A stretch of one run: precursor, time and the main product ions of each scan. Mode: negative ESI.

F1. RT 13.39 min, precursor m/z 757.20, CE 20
{"peak_list": [[756.90, 100], [716.94, 58], [532.91, 56], [552.94, 45], [512.88, 43], [492.91, 42], [472.95, 39], [656.90, 38], [327.02, 31], [452.93, 31], [358.90, 30], [636.95, 30], [736.88, 30], [310.21, 28]]}

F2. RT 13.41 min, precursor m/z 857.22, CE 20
{"peak_list": [[797.48, 100], [305.30, 23], [333.27, 22], [306.30, 16], [307.34, 14], [334.27, 13], [777.03, 12], [592.98, 11], [308.27, 10], [796.49, 8], [468.94, 7], [612.92, 6], [423.00, 6], [856.85, 5]]}

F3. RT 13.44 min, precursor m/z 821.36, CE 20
{"peak_list": [[576.90, 100], [674.99, 98], [596.92, 70], [556.90, 66], [771.42, 62], [634.90, 59], [582.95, 56], [532.90, 54], [720.93, 54], [715.45, 51], [414.98, 49], [636.96, 48], [676.87, 48], [431.06, 46]]}

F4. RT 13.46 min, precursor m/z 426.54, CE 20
{"peak_list": [[426.94, 100], [406.93, 33], [323.03, 21], [366.98, 18], [386.95, 18], [346.98, 14], [326.98, 14], [342.98, 14], [302.97, 13], [318.96, 9], [301.01, 7], [307.04, 7], [239.02, 6], [341.00, 6]]}

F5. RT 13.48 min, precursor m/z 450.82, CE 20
{"peak_list": [[450.93, 100], [307.00, 83], [370.98, 43], [410.94, 40], [346.96, 38], [430.95, 37], [390.97, 35], [405.26, 29], [350.95, 26], [327.04, 25], [343.01, 22], [239.02, 17], [303.00, 16], [331.02, 15]]}

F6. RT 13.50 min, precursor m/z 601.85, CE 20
{"peak_list": [[601.93, 100], [501.93, 38], [581.91, 31], [461.98, 30], [498.01, 29], [521.88, 28], [377.97, 26], [397.91, 26], [541.95, 25], [341.99, 24], [437.91, 24], [410.02, 21], [419.94, 18], [346.88, 16]]}

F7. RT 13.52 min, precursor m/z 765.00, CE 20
{"peak_list": [[764.87, 100], [560.93, 59], [644.89, 42], [704.99, 36], [620.99, 36], [684.95, 34], [744.90, 29], [492.92, 28], [624.93, 27], [600.97, 26], [442.88, 25], [510.95, 25], [580.87, 24], [724.92, 23]]}

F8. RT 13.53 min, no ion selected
{"peak_list": [[744.95, 100], [411.14, 65], [832.00, 65], [790.92, 62], [719.09, 49], [779.00, 49], [771.00, 46], [910.33, 38], [767.20, 32], [470.00, 22], [854.80, 22], [465.76, 19], [514.60, 16], [426.50, 5]]}

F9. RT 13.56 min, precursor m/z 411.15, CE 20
{"peak_list": [[410.94, 100], [350.98, 37], [390.95, 37], [370.96, 33], [330.97, 26], [307.03, 24], [302.94, 21], [304.94, 14], [327.00, 13], [310.97, 11], [322.98, 10], [266.98, 7], [325.01, 7], [308.02, 6]]}

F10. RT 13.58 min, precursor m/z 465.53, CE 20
{"peak_list": [[465.28, 100], [317.04, 22], [321.95, 22], [362.16, 15], [364.95, 14], [302.00, 13], [366.00, 13], [386.00, 12], [405.90, 12], [341.04, 12], [445.89, 11], [327.96, 10], [424.95, 10], [359.95, 9]]}

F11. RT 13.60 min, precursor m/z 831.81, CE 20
{"peak_list": [[771.43, 100], [281.25, 67], [282.25, 31], [309.29, 23], [506.23, 20], [507.21, 19], [772.40, 17], [831.84, 17], [307.30, 15], [508.25, 15], [770.51, 10], [283.38, 9], [308.20, 8], [772.64, 5]]}

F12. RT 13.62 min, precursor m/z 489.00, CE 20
{"peak_list": [[488.90, 100], [364.98, 74], [448.89, 69], [428.93, 48], [402.86, 39], [489.23, 39], [321.06, 38], [324.94, 36], [369.00, 35], [315.00, 31], [408.93, 28], [388.95, 27], [468.91, 26], [317.01, 25]]}

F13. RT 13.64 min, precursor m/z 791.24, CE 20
{"peak_list": [[731.44, 100], [493.25, 96], [492.26, 73], [475.23, 27], [730.39, 25], [255.27, 24], [403.13, 24], [460.88, 22], [467.29, 22], [790.94, 22], [446.05, 18], [256.33, 14], [486.90, 13], [610.93, 12]]}

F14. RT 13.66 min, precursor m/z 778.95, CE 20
{"peak_list": [[255.22, 100], [718.42, 37], [480.21, 31], [719.41, 12], [256.27, 11], [462.20, 8], [481.25, 7], [719.86, 6], [331.35, 5], [255.69, 4], [488.89, 4], [592.92, 3], [393.96, 3], [738.81, 3]]}

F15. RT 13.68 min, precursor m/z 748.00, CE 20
{"peak_list": [[747.83, 100], [493.87, 83], [425.88, 67], [483.04, 67], [303.24, 58], [523.87, 50], [567.87, 50], [561.90, 33], [687.38, 17]]}

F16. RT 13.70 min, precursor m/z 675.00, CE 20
{"peak_list": [[674.89, 100], [654.92, 44], [410.90, 34], [470.93, 34], [554.96, 32], [390.96, 30], [594.96, 29], [529.13, 26], [614.91, 26], [574.90, 24], [450.93, 24], [514.95, 24], [490.96, 21], [634.85, 20]]}

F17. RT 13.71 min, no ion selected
{"peak_list": [[745.76, 100], [833.34, 81], [806.89, 47], [767.00, 14], [409.00, 11], [716.00, 11], [772.80, 9], [849.75, 9], [467.00, 7], [828.36, 6], [856.50, 5]]}

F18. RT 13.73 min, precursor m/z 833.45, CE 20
{"peak_list": [[773.43, 100], [310.25, 73], [309.28, 53], [281.27, 30], [283.26, 27], [508.25, 26], [282.23, 18], [509.25, 17], [284.29, 7], [491.26, 6], [311.23, 5], [338.26, 4]]}

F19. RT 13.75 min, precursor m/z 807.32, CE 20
{"peak_list": [[747.42, 100], [255.28, 61], [509.24, 32], [283.31, 18], [256.20, 16], [282.38, 16], [508.27, 14], [482.26, 13], [806.96, 13], [397.00, 10], [480.24, 10], [540.82, 7], [746.51, 7], [426.92, 6]]}

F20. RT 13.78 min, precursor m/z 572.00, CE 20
{"peak_list": [[571.93, 100], [472.01, 43], [551.91, 34], [531.92, 24], [511.92, 22], [466.14, 21], [451.84, 21], [491.95, 16], [371.96, 13], [483.94, 12], [328.18, 12], [423.92, 12], [307.95, 11], [373.94, 11]]}

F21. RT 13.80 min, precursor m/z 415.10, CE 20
{"peak_list": [[414.96, 100], [394.97, 44], [374.94, 39], [354.94, 32], [334.99, 30], [314.99, 19], [310.99, 18], [250.97, 15], [306.98, 15], [366.91, 13], [329.02, 12], [271.00, 9], [337.05, 9], [331.07, 7]]}

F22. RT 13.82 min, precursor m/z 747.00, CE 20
{"peak_list": [[746.88, 100], [646.92, 58], [255.24, 57], [726.86, 52], [502.94, 50], [552.91, 45], [540.92, 44], [475.07, 39], [256.32, 38], [687.36, 37], [598.97, 35], [436.90, 34], [562.92, 34], [386.98, 32]]}

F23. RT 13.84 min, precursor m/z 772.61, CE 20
{"peak_list": [[309.27, 100], [281.22, 80], [772.50, 77], [508.29, 58], [283.28, 37], [311.23, 14], [732.94, 13], [542.87, 13], [506.23, 10], [309.58, 9], [612.85, 9], [459.00, 9], [281.61, 8], [411.89, 8]]}

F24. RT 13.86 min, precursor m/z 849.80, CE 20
{"peak_list": [[797.51, 100], [743.54, 82], [454.10, 34], [566.05, 34], [799.59, 34], [535.89, 27], [829.85, 27], [555.93, 23], [703.89, 20], [665.94, 18], [281.41, 14], [683.83, 14], [393.97, 11], [644.87, 11]]}

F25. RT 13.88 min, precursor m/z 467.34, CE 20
{"peak_list": [[323.00, 100], [467.23, 99], [446.91, 75], [303.05, 72], [406.96, 71], [426.90, 70], [366.99, 46], [343.01, 43], [386.99, 41], [346.95, 39], [361.02, 36], [318.98, 35], [341.00, 28], [403.01, 27]]}

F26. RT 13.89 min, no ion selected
{"peak_list": [[806.98, 100], [744.71, 79], [833.09, 70], [773.54, 40], [446.15, 16], [490.31, 14], [767.17, 13], [822.91, 11], [797.00, 6]]}

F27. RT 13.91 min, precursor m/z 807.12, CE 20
{"peak_list": [[747.44, 100], [255.27, 60], [508.23, 35], [256.30, 32], [462.90, 18], [706.95, 17], [509.25, 16], [746.38, 14], [283.24, 13], [284.28, 9], [508.90, 9], [428.99, 7], [349.06, 7], [542.88, 7]]}

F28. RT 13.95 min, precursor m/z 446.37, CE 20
{"peak_list": [[445.97, 100], [385.98, 49], [406.91, 46], [425.92, 31], [322.98, 31], [426.95, 28], [386.94, 25], [303.00, 24], [405.95, 24], [338.02, 19], [318.96, 18], [301.00, 17], [346.01, 17], [301.96, 16]]}

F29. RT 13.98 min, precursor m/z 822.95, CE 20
{"peak_list": [[682.90, 100], [309.26, 94], [822.85, 88], [578.91, 79], [618.97, 69], [762.90, 68], [616.93, 60], [281.25, 51], [598.91, 51], [638.90, 51], [548.94, 50], [390.88, 49], [438.98, 49], [782.98, 49]]}

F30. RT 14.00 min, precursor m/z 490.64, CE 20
{"peak_list": [[490.91, 100], [430.90, 50], [470.94, 42], [450.89, 34], [366.96, 29], [410.95, 26], [347.00, 24], [327.02, 20], [390.97, 19], [386.96, 18], [307.00, 17], [382.96, 16], [371.03, 14], [344.99, 12]]}

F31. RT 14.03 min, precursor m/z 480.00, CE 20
{"peak_list": [[479.96, 100], [419.95, 43], [459.93, 41], [406.23, 29], [359.99, 27], [439.95, 24], [400.00, 21], [335.99, 20], [480.30, 18], [355.99, 16], [379.97, 16], [316.04, 15], [354.01, 12], [317.98, 10]]}

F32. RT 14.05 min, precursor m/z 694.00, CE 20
{"peak_list": [[693.93, 100], [653.92, 57], [613.95, 56], [673.90, 49], [449.94, 44], [593.89, 37], [529.89, 34], [633.90, 32], [320.06, 31], [489.90, 30], [549.97, 30], [306.00, 29], [605.89, 28], [429.96, 25]]}

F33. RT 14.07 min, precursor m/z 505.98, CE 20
{"peak_list": [[505.92, 100], [341.97, 35], [465.96, 34], [485.97, 33], [445.92, 32], [302.08, 26], [362.01, 15], [313.97, 15], [405.97, 14], [425.96, 13], [385.94, 13], [340.02, 11], [337.92, 11], [321.96, 10]]}

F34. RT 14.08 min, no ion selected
{"peak_list": [[833.82, 100], [746.33, 95], [807.45, 47], [847.50, 25], [773.13, 15], [738.57, 14], [436.00, 11], [728.40, 10], [407.40, 8], [446.64, 7], [766.29, 4]]}

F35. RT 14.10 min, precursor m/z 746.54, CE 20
{"peak_list": [[255.22, 100], [283.25, 42], [508.28, 28], [746.36, 18], [455.10, 10], [502.89, 10], [490.90, 9], [281.29, 8], [458.90, 8], [282.24, 7], [586.96, 7], [332.95, 6], [366.92, 6], [494.81, 6]]}

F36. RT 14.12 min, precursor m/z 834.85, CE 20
{"peak_list": [[774.49, 100], [309.29, 42], [630.93, 29], [311.23, 26], [281.20, 23], [310.30, 23], [282.20, 18], [605.08, 14], [472.92, 10], [401.05, 8], [518.95, 8], [556.95, 8], [774.99, 8], [510.26, 7]]}

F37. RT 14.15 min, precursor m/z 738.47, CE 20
{"peak_list": [[738.83, 100], [718.87, 53], [678.89, 52], [474.86, 46], [698.97, 40], [494.92, 37], [579.06, 37], [554.86, 35], [573.85, 35], [446.96, 34], [638.90, 33], [528.93, 31], [738.58, 31], [305.09, 28]]}

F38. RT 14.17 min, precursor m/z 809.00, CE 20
{"peak_list": [[604.86, 100], [644.95, 85], [580.92, 82], [808.93, 82], [562.92, 72], [564.85, 69], [330.99, 68], [600.88, 54], [507.00, 53], [544.91, 53], [728.90, 53], [574.97, 51], [478.97, 50], [680.79, 49]]}

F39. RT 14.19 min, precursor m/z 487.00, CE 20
{"peak_list": [[486.94, 100], [323.00, 64], [446.93, 52], [466.91, 42], [342.98, 36], [406.95, 34], [362.98, 32], [426.97, 30], [302.97, 28], [386.95, 26], [367.01, 22], [341.02, 21], [320.97, 14], [346.98, 14]]}

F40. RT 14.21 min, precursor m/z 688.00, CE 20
{"peak_list": [[687.93, 100], [627.94, 38], [504.02, 29], [667.91, 29], [457.99, 25], [527.93, 25], [647.95, 24], [403.94, 21], [587.87, 21], [441.97, 20], [523.98, 19], [561.85, 19], [345.96, 16], [355.98, 16]]}

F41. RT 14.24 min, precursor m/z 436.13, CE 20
{"peak_list": [[436.02, 100], [375.97, 22], [415.95, 15], [395.99, 13], [336.03, 11], [312.02, 8], [355.98, 8], [331.98, 7], [328.03, 6], [304.03, 4], [350.08, 4], [348.00, 4], [292.99, 4], [298.07, 4]]}

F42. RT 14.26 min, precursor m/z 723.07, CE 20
{"peak_list": [[722.92, 100], [498.94, 80], [682.88, 50], [408.93, 50], [478.91, 45], [518.94, 40], [582.92, 37], [301.04, 36], [428.86, 34], [458.94, 33], [538.86, 33], [476.93, 32], [432.98, 31], [493.02, 31]]}

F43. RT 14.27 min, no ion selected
{"peak_list": [[833.38, 100], [806.94, 74], [410.75, 39], [438.82, 32], [744.88, 19], [408.00, 13]]}

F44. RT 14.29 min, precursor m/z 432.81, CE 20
{"peak_list": [[432.95, 100], [372.97, 50], [392.93, 49], [412.94, 37], [328.95, 32], [352.97, 30], [308.96, 19], [306.96, 15], [289.03, 14], [265.04, 12], [364.91, 12], [311.55, 11], [332.98, 10], [325.03, 10]]}

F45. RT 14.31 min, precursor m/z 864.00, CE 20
{"peak_list": [[864.31, 100], [863.86, 97], [404.00, 86], [592.03, 59], [664.06, 48], [579.89, 36], [823.88, 36], [501.06, 33], [344.91, 32], [398.99, 32], [637.86, 30], [437.98, 29], [619.90, 29], [639.90, 29]]}

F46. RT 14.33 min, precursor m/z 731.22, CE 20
{"peak_list": [[255.21, 100], [730.88, 82], [466.96, 51], [403.18, 50], [690.87, 44], [506.85, 38], [626.88, 37], [493.21, 36], [731.38, 28], [353.02, 27], [650.89, 27], [670.90, 27], [710.84, 27], [546.90, 22]]}

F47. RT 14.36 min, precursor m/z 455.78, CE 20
{"peak_list": [[455.95, 100], [435.94, 47], [395.93, 29], [415.96, 25], [375.96, 21], [332.01, 20], [312.03, 19], [356.00, 17], [368.01, 16], [349.97, 15], [410.25, 14], [335.99, 12], [347.97, 11], [310.00, 9]]}

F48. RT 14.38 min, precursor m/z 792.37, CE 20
{"peak_list": [[732.45, 100], [493.27, 66], [494.29, 59], [256.25, 33], [492.33, 28], [255.25, 24], [331.21, 24], [475.35, 15], [476.25, 10], [480.18, 10], [412.99, 10], [334.99, 9], [405.23, 9], [504.93, 9]]}

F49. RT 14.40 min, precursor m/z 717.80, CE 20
{"peak_list": [[255.25, 100], [717.88, 82], [717.47, 60], [697.92, 30], [256.31, 29], [637.90, 28], [282.23, 25], [493.94, 25], [281.19, 23], [453.91, 22], [657.86, 22], [572.80, 20], [369.90, 19], [393.98, 18]]}

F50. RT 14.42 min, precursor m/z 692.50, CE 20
{"peak_list": [[692.88, 100], [672.88, 45], [448.90, 40], [509.00, 30], [468.93, 28], [488.87, 27], [612.93, 25], [528.94, 25], [464.95, 23], [632.93, 21], [568.90, 17], [440.92, 17], [462.96, 17], [524.97, 17]]}

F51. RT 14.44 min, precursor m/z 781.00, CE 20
{"peak_list": [[780.87, 100], [256.19, 53], [576.93, 49], [496.94, 34], [720.82, 34], [540.95, 33], [614.83, 33], [600.96, 30], [760.91, 27], [634.84, 27], [720.53, 27], [255.20, 26], [594.92, 25], [408.96, 24]]}

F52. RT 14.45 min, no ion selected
{"peak_list": [[807.17, 100], [833.21, 92], [745.92, 72], [642.86, 48], [405.57, 40], [455.11, 28], [621.80, 16], [497.50, 8]]}

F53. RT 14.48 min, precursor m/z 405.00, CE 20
{"peak_list": [[404.98, 100], [317.00, 80], [359.06, 42], [384.96, 38], [364.96, 36], [345.00, 25], [261.00, 24], [325.01, 21], [305.00, 16], [274.96, 16], [337.01, 11], [298.95, 9], [365.76, 9], [387.26, 9]]}

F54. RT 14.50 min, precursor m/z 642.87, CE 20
{"peak_list": [[642.90, 100], [622.90, 52], [418.99, 50], [582.93, 46], [542.92, 41], [562.88, 40], [478.99, 40], [602.87, 39], [399.00, 38], [438.93, 36], [502.91, 30], [434.94, 30], [522.89, 27], [498.93, 27]]}

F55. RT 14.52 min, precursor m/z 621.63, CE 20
{"peak_list": [[621.89, 100], [621.50, 99], [313.05, 76], [601.95, 51], [561.95, 37], [501.96, 33], [581.94, 27], [453.94, 24], [357.95, 23], [591.54, 23], [435.95, 22], [397.90, 21], [541.92, 20], [333.96, 19]]}

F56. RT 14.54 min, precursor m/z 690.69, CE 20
{"peak_list": [[690.89, 100], [670.91, 90], [610.94, 85], [650.90, 42], [504.95, 40], [506.95, 40], [255.26, 38], [526.87, 34], [400.89, 32], [420.89, 32], [442.93, 32], [630.89, 31], [546.87, 28], [436.98, 28]]}

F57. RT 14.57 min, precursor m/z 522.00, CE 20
{"peak_list": [[521.94, 100], [461.94, 46], [481.92, 36], [501.95, 31], [421.93, 19], [441.89, 18], [419.97, 14], [315.97, 13], [337.98, 13], [398.00, 12], [376.00, 12], [401.94, 12], [356.05, 12], [378.01, 11]]}

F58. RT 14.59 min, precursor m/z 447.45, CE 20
{"peak_list": [[317.02, 100], [359.05, 85], [401.03, 72], [346.96, 39], [427.89, 37], [366.98, 36], [302.98, 33], [321.98, 31], [406.91, 28], [297.90, 27], [386.94, 26], [426.94, 24], [359.95, 20], [408.01, 20]]}

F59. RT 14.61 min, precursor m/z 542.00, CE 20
{"peak_list": [[541.96, 100], [481.99, 45], [521.96, 40], [377.97, 33], [501.97, 26], [461.90, 23], [442.02, 19], [398.06, 19], [337.95, 14], [473.94, 13], [401.97, 12], [309.95, 12], [435.95, 11], [375.99, 10]]}

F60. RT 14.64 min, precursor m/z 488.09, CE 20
{"peak_list": [[487.94, 100], [467.93, 49], [447.94, 36], [427.94, 36], [407.94, 25], [387.95, 22], [363.99, 22], [343.97, 19], [367.95, 17], [324.01, 16], [318.04, 14], [342.03, 13], [379.94, 11], [304.01, 11]]}

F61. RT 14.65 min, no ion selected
{"peak_list": [[833.29, 100], [807.10, 67], [543.00, 33], [745.32, 27], [407.40, 23], [518.00, 14], [696.00, 14], [772.00, 12], [429.64, 8], [563.00, 6]]}

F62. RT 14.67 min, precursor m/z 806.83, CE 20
{"peak_list": [[746.41, 100], [255.21, 43], [508.20, 40], [283.25, 24], [786.89, 8], [255.60, 8], [606.95, 7], [462.23, 6], [467.81, 6], [509.20, 6], [408.88, 5], [480.19, 5], [481.12, 5], [747.47, 5]]}

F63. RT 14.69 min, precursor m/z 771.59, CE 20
{"peak_list": [[771.48, 100], [563.86, 4], [281.28, 4], [507.88, 3], [711.82, 3], [731.95, 3], [309.25, 3], [751.89, 2], [449.25, 2], [494.02, 2], [592.99, 2], [584.90, 2], [688.00, 2], [499.89, 2]]}

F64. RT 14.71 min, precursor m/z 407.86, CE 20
{"peak_list": [[407.98, 100], [367.96, 29], [348.02, 23], [327.96, 22], [387.99, 21], [308.03, 16], [388.18, 15], [304.00, 12], [360.04, 12], [324.02, 11], [300.00, 8], [340.19, 8], [388.61, 8], [301.91, 7]]}

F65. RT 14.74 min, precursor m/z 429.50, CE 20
{"peak_list": [[409.96, 100], [368.97, 84], [369.99, 71], [389.98, 65], [349.97, 56], [308.99, 43], [408.92, 40], [326.04, 37], [305.97, 36], [385.06, 35], [389.00, 35], [383.31, 35], [310.01, 30], [342.00, 30]]}

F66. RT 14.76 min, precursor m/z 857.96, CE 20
{"peak_list": [[797.50, 100], [798.52, 21]]}

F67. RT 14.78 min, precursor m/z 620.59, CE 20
{"peak_list": [[620.91, 100], [600.92, 41], [540.91, 36], [560.94, 36], [580.91, 32], [416.93, 29], [500.93, 28], [376.96, 22], [456.97, 22], [520.93, 22], [480.93, 19], [348.98, 18], [436.96, 18], [496.89, 17]]}

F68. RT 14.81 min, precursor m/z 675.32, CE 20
{"peak_list": [[674.95, 100], [470.98, 74], [574.90, 61], [450.94, 51], [614.90, 50], [410.93, 49], [490.94, 46], [654.95, 45], [634.88, 42], [675.40, 40], [430.94, 40], [594.91, 40], [357.02, 33], [554.90, 31]]}

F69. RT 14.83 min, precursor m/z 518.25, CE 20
{"peak_list": [[517.93, 100], [457.91, 29], [497.93, 27], [477.96, 24], [334.05, 22], [417.94, 20], [373.98, 20], [377.97, 15], [350.00, 14], [370.06, 14], [398.02, 13], [354.01, 12], [437.91, 12], [306.08, 12]]}

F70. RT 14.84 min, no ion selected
{"peak_list": [[806.91, 100], [746.33, 45], [834.33, 43], [436.43, 13], [408.00, 5], [766.50, 5]]}

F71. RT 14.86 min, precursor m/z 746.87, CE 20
{"peak_list": [[255.25, 100], [482.94, 47], [746.88, 47], [522.95, 47], [508.36, 45], [542.99, 40], [686.95, 38], [358.91, 35], [283.25, 33], [646.90, 31], [726.96, 29], [386.95, 29], [687.41, 29], [540.89, 27]]}

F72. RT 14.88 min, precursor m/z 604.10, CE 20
{"peak_list": [[603.91, 100], [503.99, 49], [483.86, 46], [523.91, 33], [403.99, 31], [359.93, 29], [477.86, 28], [405.95, 27], [327.99, 26], [463.90, 26], [373.88, 25], [400.00, 25], [424.05, 25], [583.98, 23]]}

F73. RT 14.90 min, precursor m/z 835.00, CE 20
{"peak_list": [[311.32, 100], [774.45, 61], [834.89, 56], [283.25, 40], [550.92, 31], [814.95, 29], [558.87, 28], [530.92, 26], [502.92, 26], [714.89, 26], [774.88, 24], [775.47, 24], [654.91, 23], [794.83, 22]]}

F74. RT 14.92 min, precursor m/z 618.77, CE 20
{"peak_list": [[618.92, 100], [598.95, 47], [558.90, 40], [578.94, 27], [498.88, 27], [414.91, 26], [538.90, 24], [434.89, 24], [454.90, 23], [474.91, 21], [494.90, 21], [519.03, 21], [324.99, 20], [394.95, 20]]}

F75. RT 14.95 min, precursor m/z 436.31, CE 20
{"peak_list": [[436.03, 100], [395.95, 21], [375.96, 20], [415.96, 18], [336.00, 16], [355.99, 16], [308.05, 11], [332.05, 10], [313.00, 10], [330.03, 10], [312.01, 10], [348.03, 7], [356.95, 7], [331.01, 6]]}

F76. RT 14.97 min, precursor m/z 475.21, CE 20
{"peak_list": [[474.94, 100], [434.97, 32], [414.93, 28], [454.96, 22], [331.02, 19], [394.95, 18], [328.97, 17], [374.94, 14], [371.03, 12], [346.94, 11], [390.94, 11], [355.10, 10], [334.99, 9], [415.19, 9]]}

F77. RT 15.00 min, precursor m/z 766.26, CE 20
{"peak_list": [[303.20, 100], [706.43, 80], [480.27, 31], [766.38, 31], [745.86, 28], [467.28, 23], [466.26, 23], [565.49, 22], [706.01, 20], [505.08, 19], [605.80, 17], [407.90, 16], [283.34, 15], [621.87, 15]]}

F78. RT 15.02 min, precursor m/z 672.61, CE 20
{"peak_list": [[672.85, 100], [612.96, 72], [552.90, 62], [652.93, 60], [468.92, 58], [572.88, 50], [528.94, 49], [632.89, 49], [418.91, 44], [532.93, 43], [460.96, 41], [492.93, 40], [592.91, 37], [506.94, 35]]}

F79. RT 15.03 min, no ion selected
{"peak_list": [[447.00, 100], [746.46, 58], [833.92, 53], [808.09, 38], [861.18, 22], [464.00, 18], [471.60, 13], [406.64, 11], [717.50, 9], [771.00, 9]]}

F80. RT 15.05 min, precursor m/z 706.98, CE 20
{"peak_list": [[706.89, 100], [482.94, 56], [586.95, 47], [686.88, 42], [606.95, 36], [542.91, 35], [401.00, 34], [422.92, 34], [646.90, 33], [502.95, 33], [666.91, 32], [345.06, 32], [546.96, 30], [394.98, 29]]}

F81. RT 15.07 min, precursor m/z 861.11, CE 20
{"peak_list": [[801.53, 100], [800.54, 74], [337.31, 37], [309.31, 24], [338.38, 23], [860.81, 22], [310.29, 16], [740.91, 14], [676.99, 12], [556.87, 9], [311.22, 8], [594.95, 8], [840.83, 8], [634.86, 8]]}

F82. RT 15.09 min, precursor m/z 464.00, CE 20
{"peak_list": [[463.96, 100], [443.96, 44], [403.94, 28], [364.03, 25], [423.94, 25], [320.04, 20], [355.97, 18], [384.00, 16], [300.00, 12], [332.10, 11], [340.04, 10], [396.00, 10], [299.17, 9], [344.01, 9]]}

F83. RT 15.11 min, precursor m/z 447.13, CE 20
{"peak_list": [[446.93, 100], [359.02, 36], [426.93, 31], [406.94, 31], [323.02, 28], [386.96, 27], [346.96, 26], [303.01, 26], [366.98, 25], [317.03, 21], [401.08, 21], [343.02, 18], [283.00, 12], [300.99, 12]]}

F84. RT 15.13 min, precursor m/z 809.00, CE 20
{"peak_list": [[808.81, 100], [788.93, 67], [668.94, 41], [748.88, 32], [540.93, 28], [768.92, 27], [432.95, 26], [624.83, 26], [365.06, 24], [532.86, 24], [584.98, 23], [604.87, 22], [309.09, 20], [446.94, 20]]}

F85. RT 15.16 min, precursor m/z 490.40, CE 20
{"peak_list": [[470.90, 100], [346.97, 88], [366.96, 80], [450.92, 69], [429.95, 62], [390.96, 47], [402.95, 44], [364.95, 42], [410.94, 41], [430.94, 40], [382.93, 38], [366.00, 33], [469.93, 33], [301.00, 32]]}

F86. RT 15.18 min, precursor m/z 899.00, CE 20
{"peak_list": [[614.91, 100], [632.95, 82], [654.89, 67], [318.96, 64], [674.89, 64], [327.10, 61], [644.91, 61], [672.93, 61], [898.86, 59], [504.98, 56], [738.86, 50], [405.11, 48], [555.06, 47], [858.86, 45]]}

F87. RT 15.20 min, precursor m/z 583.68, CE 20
{"peak_list": [[583.95, 100], [537.43, 57], [523.90, 33], [503.98, 26], [543.92, 25], [563.90, 25], [419.98, 19], [379.95, 18], [583.41, 18], [483.93, 15], [439.91, 14], [464.00, 14], [423.95, 13], [399.99, 12]]}

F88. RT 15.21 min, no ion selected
{"peak_list": [[807.27, 100], [406.71, 88], [833.77, 65], [500.00, 40], [772.89, 37], [747.33, 31], [427.64, 10], [668.20, 8]]}

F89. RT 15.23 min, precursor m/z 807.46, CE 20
{"peak_list": [[747.45, 100], [255.24, 32], [256.22, 28], [508.30, 19], [509.25, 19], [284.28, 7], [283.39, 5], [225.08, 5], [490.26, 5], [255.57, 4], [463.31, 4], [480.35, 4], [467.85, 3], [787.92, 3]]}

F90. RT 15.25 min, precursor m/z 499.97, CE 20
{"peak_list": [[499.91, 100], [479.87, 91], [400.05, 83], [459.99, 71], [313.97, 63], [439.91, 57], [300.93, 46], [419.94, 46], [355.97, 40], [319.95, 23], [393.95, 23], [398.19, 23], [308.54, 20], [303.96, 17]]}

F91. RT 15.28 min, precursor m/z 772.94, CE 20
{"peak_list": [[772.92, 100], [712.90, 55], [309.28, 52], [281.20, 40], [444.93, 32], [608.96, 31], [752.90, 31], [548.90, 27], [632.90, 26], [672.94, 26], [373.11, 23], [732.89, 21], [508.91, 21], [546.95, 20]]}

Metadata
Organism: Mus musculus
Acquired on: ABI Sciex 5500 QTrap
Preparation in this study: Lens homogenized in PBS, chloroform/methanol extraction with NaCl phase separation, dried organic phase reconstituted in chloroform/methanol; reversed-phase C18 LC, negative mode on ABI Sciex 5500 QTrap (EMS with IDA, precursor scans).
Material: embryonic eye lens
Method: precursor scan 283, negative mode, C18
Genotype: Gpx4 knockout
Time: embryonic day 18.5
Sample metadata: chromatography: Reversed phase; Thermo Accucore C18 (100 x 4.6mm, 2um)
Project: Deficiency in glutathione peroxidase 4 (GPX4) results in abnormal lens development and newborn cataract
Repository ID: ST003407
